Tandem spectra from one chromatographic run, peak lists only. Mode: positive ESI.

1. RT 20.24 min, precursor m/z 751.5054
95.086	29
109.100	27
121.101	33
135.115	23
147.118	18
149.131	38
161.133	23
163.144	35
175.146	25
177.165	23
271.242	100
289.251	62
375.248	69
751.507	21

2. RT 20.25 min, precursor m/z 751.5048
109.101	33
121.101	32
123.115	35
147.119	27
149.132	33
161.132	31
163.146	35
175.148	27
271.240	100
272.247	27
289.249	97
290.257	27
375.250	75
751.507	30

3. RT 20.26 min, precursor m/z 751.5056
95.085	34
107.086	22
109.100	28
123.116	22
135.117	33
149.130	45
161.132	29
163.147	28
271.242	100
272.244	29
273.254	22
289.251	91
375.250	69
751.506	28

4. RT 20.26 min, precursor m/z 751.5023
81.071	21
95.086	32
109.102	33
121.101	35
123.115	21
135.115	30
149.131	35
177.161	31
215.179	20
271.240	100
272.243	23
273.257	28
289.252	79
375.255	60

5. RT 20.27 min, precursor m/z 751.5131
81.070	28
95.085	35
109.099	42
135.115	33
149.133	49
161.130	24
163.147	45
175.145	30
177.162	23
271.241	100
289.250	73
375.257	50
376.253	27
751.508	23

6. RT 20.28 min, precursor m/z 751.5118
95.085	39
109.099	55
121.098	26
135.115	29
149.132	36
161.131	30
163.145	25
215.180	22
271.239	100
273.255	29
289.248	94
375.248	72
376.249	22
751.505	29

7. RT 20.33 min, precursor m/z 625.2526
53.079	13
199.179	5
522.257	5
538.183	6
538.231	6
625.260	100

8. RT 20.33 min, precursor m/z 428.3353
83.082	5
86.057	6
87.041	10
104.071	22
308.293	100
309.296	18
309.346	6
310.295	5
326.301	27
327.319	6
337.387	5
368.311	15

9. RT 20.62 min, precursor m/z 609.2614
577.216	23
589.850	29
591.262	100
592.252	35

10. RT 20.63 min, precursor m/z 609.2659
346.842	3
365.147	3
531.244	3
591.257	13
591.439	3
592.259	4
609.263	100

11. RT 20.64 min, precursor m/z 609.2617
531.267	2
540.141	2
591.262	8
592.247	5
609.267	100

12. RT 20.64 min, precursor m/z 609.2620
101.059	1
257.233	1
531.223	2
549.266	2
559.218	2
560.278	2
591.251	16
592.261	6
609.269	100

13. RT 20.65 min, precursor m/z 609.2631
464.671	1
515.340	1
531.238	4
550.259	1
559.218	2
591.262	11
592.263	4
593.253	2
609.265	100

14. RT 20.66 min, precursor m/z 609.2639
269.243	1
460.206	1
531.237	1
531.322	1
550.253	1
559.232	2
560.225	1
591.257	14
592.273	5
593.243	2
609.268	100

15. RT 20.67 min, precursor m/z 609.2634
149.140	1
205.193	1
422.252	1
531.230	2
532.239	1
549.244	1
559.222	2
578.249	1
591.259	14
591.453	1
591.516	1
592.264	8
592.388	1
609.269	100

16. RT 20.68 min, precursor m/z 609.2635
531.236	2
532.296	1
549.248	2
550.228	1
559.250	2
591.263	12
592.260	6
596.166	1
603.251	1
609.266	100

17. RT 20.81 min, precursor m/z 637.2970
225.157	4
337.026	5
393.084	5
394.123	4
525.187	8
581.235	67
581.444	5
582.226	20
582.281	15
583.241	6
637.298	100

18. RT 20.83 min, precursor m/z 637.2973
337.022	8
393.084	5
525.168	12
581.244	100
581.432	6
582.244	29
582.465	5
583.237	11

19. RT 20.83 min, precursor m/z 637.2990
239.041	3
243.174	3
393.083	5
525.173	8
526.194	4
581.238	78
581.461	3
582.237	30
617.905	3
637.302	100

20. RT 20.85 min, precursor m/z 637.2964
393.082	4
517.984	3
525.177	8
526.183	4
581.237	81
582.243	23
583.230	5
583.283	6
623.762	3
637.300	100

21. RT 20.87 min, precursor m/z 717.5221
95.084	23
109.100	26
123.118	17
149.132	26
163.149	25
191.180	19
217.194	30
269.223	36
273.255	100
287.232	40
305.247	35
391.249	20
663.496	16
664.484	18

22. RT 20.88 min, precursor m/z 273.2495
69.068	30
81.069	100
93.069	53
95.086	89
107.084	73
109.099	84
121.100	71
123.114	34
135.117	43
147.114	22
149.133	49
161.132	25
163.150	30
189.162	22

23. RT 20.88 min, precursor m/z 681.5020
95.086	19
109.100	34
123.115	35
135.117	18
149.134	27
163.145	36
177.164	18
191.178	18
269.223	26
273.256	100
287.237	38
305.242	52
663.490	20
681.501	24

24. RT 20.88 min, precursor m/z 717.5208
95.086	17
109.099	28
135.116	17
149.131	27
163.148	22
177.163	18
269.226	27
273.256	100
274.262	22
287.236	55
288.233	15
305.248	36
663.496	17
681.503	17

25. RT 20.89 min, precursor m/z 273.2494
69.069	33
81.068	85
83.085	29
93.069	73
95.085	100
107.086	77
109.101	74
121.101	59
123.116	53
135.117	38
147.116	33
149.132	74
163.145	37
189.165	28

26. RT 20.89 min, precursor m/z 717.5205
95.084	21
109.100	24
123.116	14
149.133	21
163.147	20
177.164	14
203.179	14
269.225	30
273.255	100
274.258	21
287.236	49
305.246	31
391.245	14
663.505	20

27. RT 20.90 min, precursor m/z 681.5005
95.085	25
109.102	29
121.101	18
123.116	25
135.115	19
149.132	32
163.148	23
177.163	29
269.226	28
273.257	100
287.237	54
305.245	41
663.495	22
681.506	23

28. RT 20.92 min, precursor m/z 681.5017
95.086	23
109.100	31
123.118	20
135.116	24
149.132	31
163.148	18
177.162	23
269.226	39
273.257	100
274.261	22
287.235	49
305.247	38
663.493	21
681.510	24

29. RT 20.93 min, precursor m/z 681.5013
95.085	25
109.100	27
123.116	24
135.116	17
149.133	35
163.147	27
177.163	22
269.224	30
273.257	100
274.260	26
287.236	47
305.248	38
663.496	17
681.508	20

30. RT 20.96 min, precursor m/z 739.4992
147.142	3
241.188	3
737.496	4
739.507	100

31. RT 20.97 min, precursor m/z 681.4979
95.084	29
109.101	29
121.101	25
123.115	27
135.115	23
149.132	47
163.147	44
177.163	28
269.225	40
273.258	100
274.260	24
287.234	52
305.246	39
681.504	26

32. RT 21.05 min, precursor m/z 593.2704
381.366	9
591.246	11
593.272	100

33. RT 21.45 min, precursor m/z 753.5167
81.069	13
95.086	15
109.102	17
123.116	17
135.115	14
137.135	11
149.131	17
151.143	10
163.146	25
177.162	27
217.194	14
273.255	100
274.259	18
377.267	34

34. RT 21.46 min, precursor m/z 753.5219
95.084	10
109.101	16
121.097	15
123.115	12
135.118	14
149.129	19
163.147	26
177.166	14
203.176	9
217.196	10
273.255	100
274.258	13
377.270	26
753.511	14

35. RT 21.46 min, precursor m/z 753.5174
95.085	20
109.101	22
123.116	18
135.115	16
149.134	20
163.146	40
203.182	12
217.193	13
271.242	13
273.256	100
274.258	22
377.268	41
378.274	15
753.527	27

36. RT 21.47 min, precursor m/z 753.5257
95.086	13
109.100	26
123.115	21
135.114	14
149.130	27
163.149	20
177.163	13
191.176	15
203.181	11
217.195	12
273.254	100
274.258	21
377.269	32
753.522	21

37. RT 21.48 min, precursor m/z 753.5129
81.066	11
95.085	17
109.100	23
123.117	16
135.118	16
149.131	18
163.145	21
177.162	22
191.180	13
217.195	17
273.257	100
274.258	16
377.268	26
378.271	13

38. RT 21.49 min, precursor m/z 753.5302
95.085	19
109.101	24
123.116	10
135.116	11
149.132	24
163.148	16
177.166	11
191.178	18
217.195	19
271.241	10
273.257	100
274.277	11
377.270	28
753.524	23

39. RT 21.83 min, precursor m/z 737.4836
737.483	100
737.680	12

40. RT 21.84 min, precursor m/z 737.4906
736.470	4
737.489	100
737.701	9

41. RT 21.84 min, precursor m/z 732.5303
203.181	4
215.183	6
271.241	100
272.247	20
305.246	7
391.242	10
392.255	4

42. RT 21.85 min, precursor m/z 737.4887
608.394	5
737.491	100

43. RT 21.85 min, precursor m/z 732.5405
215.179	4
269.224	4
271.239	100
272.248	17
285.212	3
305.249	7
391.244	10
392.263	4
409.250	3

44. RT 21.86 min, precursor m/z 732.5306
215.180	5
269.221	3
271.241	100
272.243	20
287.233	4
305.252	4
391.245	11
392.251	3
393.260	4

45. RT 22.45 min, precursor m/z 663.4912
95.086	40
109.099	41
121.103	30
135.117	35
149.131	59
163.148	46
177.161	39
191.178	30
203.177	31
269.226	53
271.244	33
273.255	100
287.234	44
663.500	34

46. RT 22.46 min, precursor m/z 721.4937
472.210	4
719.447	5
721.495	100

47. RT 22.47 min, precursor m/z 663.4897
81.069	33
95.085	42
109.101	45
121.099	28
123.115	42
135.115	45
149.132	55
163.146	41
177.160	31
269.223	82
271.239	43
273.255	100
287.236	45
663.497	32

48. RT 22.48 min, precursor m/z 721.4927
721.496	100
721.726	3

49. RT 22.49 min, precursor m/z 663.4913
95.086	41
109.101	46
121.101	32
123.116	36
135.116	36
149.131	44
163.147	43
177.163	30
203.177	28
269.224	71
271.242	31
273.256	100
287.236	41
663.499	33

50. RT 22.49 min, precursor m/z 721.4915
149.124	4
289.247	4
721.499	100

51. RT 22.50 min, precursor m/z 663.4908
95.084	54
109.100	52
121.102	30
123.116	47
135.115	41
149.132	46
161.130	30
163.146	43
177.162	44
269.226	76
271.240	39
273.257	100
287.236	54
663.496	31

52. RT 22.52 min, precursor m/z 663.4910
95.085	33
109.101	48
121.099	34
123.117	40
135.116	40
149.131	48
163.146	42
177.161	30
203.180	31
217.193	29
269.227	73
271.240	29
273.257	100
287.238	36

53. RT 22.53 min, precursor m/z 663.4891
81.069	36
95.085	54
109.101	46
121.102	36
123.115	38
135.117	30
149.130	46
163.145	34
177.160	34
269.225	95
271.237	39
273.257	100
287.235	50
663.493	31

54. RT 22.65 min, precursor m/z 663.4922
95.086	23
109.102	23
121.101	16
123.117	21
135.115	24
137.127	19
149.132	32
163.150	24
177.163	16
203.175	17
269.227	100
270.231	18
273.257	37
287.236	63

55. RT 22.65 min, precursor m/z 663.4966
81.068	21
95.084	19
109.101	29
121.102	14
123.115	20
135.118	19
149.130	46
163.145	16
177.162	26
269.226	100
270.232	15
273.255	40
287.236	52
663.502	16

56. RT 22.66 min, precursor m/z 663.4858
81.070	20
95.086	32
107.087	20
109.100	25
121.099	17
123.115	21
135.118	22
149.133	23
163.149	24
203.177	16
269.227	100
270.229	25
273.255	35
287.234	57

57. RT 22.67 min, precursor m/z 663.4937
95.087	17
109.098	27
123.119	20
135.116	36
137.136	18
149.130	20
163.148	19
177.162	25
191.178	12
203.174	32
269.224	100
270.230	18
273.258	40
287.236	67

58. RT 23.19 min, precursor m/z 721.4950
549.530	5
719.479	10
721.502	100

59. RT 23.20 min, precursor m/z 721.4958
549.457	4
712.271	4
719.492	6
721.492	100

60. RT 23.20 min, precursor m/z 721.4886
272.251	5
719.469	11
719.621	5
721.495	100

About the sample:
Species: Eremophila galeata
Mass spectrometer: micrOTOF-Q II
Preparation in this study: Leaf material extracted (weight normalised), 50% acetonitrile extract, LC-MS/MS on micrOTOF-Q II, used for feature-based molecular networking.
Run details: material: leaf extract; setting: eremean; phylogenetic clade: h11
Dataset: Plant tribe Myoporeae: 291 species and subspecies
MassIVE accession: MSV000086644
